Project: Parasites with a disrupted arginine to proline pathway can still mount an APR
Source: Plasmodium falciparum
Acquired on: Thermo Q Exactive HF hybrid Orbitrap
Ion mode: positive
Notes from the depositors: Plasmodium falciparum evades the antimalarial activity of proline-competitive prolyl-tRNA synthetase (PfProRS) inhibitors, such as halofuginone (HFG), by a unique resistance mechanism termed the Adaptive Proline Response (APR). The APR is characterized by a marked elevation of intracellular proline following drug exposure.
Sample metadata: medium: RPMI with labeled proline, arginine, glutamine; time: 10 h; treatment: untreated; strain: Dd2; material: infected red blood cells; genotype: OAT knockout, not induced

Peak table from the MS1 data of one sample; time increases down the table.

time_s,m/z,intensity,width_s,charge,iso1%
398,74.096,1.5e6,2,1,6
398,100.112,7.3e5,6,-,-
398,116.107,4.0e5,13,-,-
398,100.076,2.8e6,4,1,6
398,143.118,1.4e6,2,-,-
398,101.071,1.3e6,5,1,6
399,187.225,1.4e6,3,-,-
399,195.036,3.1e6,3,-,-
399,158.027,1.5e6,5,-,-
399,155.154,6.2e5,5,-,-
399,114.066,5.9e5,1,-,-
399,141.000,5.0e5,4,-,-
400,279.093,8.3e5,7,-,-
400,194.115,3.7e5,3,-,-
400,143.118,1.2e6,2,-,-
400,140.143,4.0e5,1,-,-
400,766.572,9.2e5,4,1,48
401,102.128,2.1e6,20,-,-
401,114.066,1.3e6,3,1,4
402,187.225,1.2e6,1,-,-
402,195.088,5.5e5,6,-,-
402,794.604,4.0e5,6,1,50
402,158.027,1.1e6,1,-,-
402,141.000,4.1e5,1,-,-
402,101.071,1.2e6,1,-,-
402,140.143,6.8e5,4,-,-
402,184.073,6.6e5,2,-,-
402,796.583,5.5e5,5,1,44
402,187.225,1.2e6,4,-,-
402,130.159,7.0e5,4,-,-
403,102.128,3.2e6,4,-,-
403,86.950,5.0e5,2,-,-
403,188.070,3.7e5,2,-,-
403,158.027,1.4e6,8,-,-
403,101.071,1.0e6,1,-,-
403,172.133,3.9e5,4,-,-
404,87.399,1.2e6,3,-,-
404,768.588,1.0e6,3,1,56
404,86.951,4.7e5,4,-,-
404,794.568,3.6e5,4,-,-
404,744.589,1.6e6,3,1,45
404,205.097,7.4e5,3,1,13
404,798.599,3.7e5,3,1,44
404,87.622,1.6e6,1,-,-
404,87.398,1.5e6,3,-,-
404,742.573,9.3e5,3,1,41
404,87.734,8.3e5,2,-,-
404,87.510,7.0e5,3,-,-
404,197.151,4.4e5,3,2,13
404,196.648,3.7e5,3,1,16
404,124.087,2.9e6,2,-,-
404,87.622,1.6e6,3,-,-
404,87.511,4.3e5,3,-,-
405,428.372,2.5e6,3,1,29
405,87.623,8.8e5,3,-,-
405,87.734,7.5e5,3,-,-
405,87.174,6.0e5,3,-,-
405,101.071,9.8e5,3,-,-
406,84.508,3.2e6,1,-,-
406,730.573,5.9e5,4,1,51
406,764.594,3.5e5,1,-,-
406,772.583,2.8e6,4,1,49
406,102.128,2.2e6,3,-,-
406,760.623,7.8e5,2,-,-
406,760.614,5.1e5,2,-,-
406,100.075,2.0e6,3,-,-
407,770.567,7.3e5,5,1,54
407,426.357,5.3e5,4,1,29
407,761.545,5.3e5,2,1,31
407,190.144,1.6e6,4,2,12
407,399.357,3.8e5,3,1,27
408,84.619,2.8e6,2,-,-
408,184.073,2.4e6,8,1,6
408,84.284,1.7e6,3,-,-
408,190.147,1.2e6,4,2,15
408,84.285,1.1e6,3,-,-
408,190.395,7.9e5,4,-,-
408,84.395,7.7e5,3,-,-
408,84.731,6.7e5,4,-,-
408,190.397,5.9e5,4,-,-
408,189.640,4.7e5,3,-,-
408,100.075,1.9e6,2,-,-
408,84.732,8.2e5,3,-,-
408,761.627,5.5e5,5,-,-
408,189.643,3.5e5,3,-,-
408,84.509,3.0e6,1,-,-
408,84.620,2.4e6,4,-,-
409,198.185,2.9e6,1,-,-
409,744.553,1.8e6,4,1,46
409,747.608,4.5e5,4,-,-
409,81.393,7.8e5,4,-,-
409,748.620,4.1e5,3,1,40
409,768.549,3.9e5,6,-,-
410,81.617,1.7e6,3,-,-
410,216.085,8.3e5,7,-,-
410,74.096,8.3e5,4,-,-
410,101.071,1.1e6,4,-,-
410,84.509,1.1e6,1,-,-
410,81.394,5.5e5,4,-,-
410,769.555,3.5e5,4,-,-
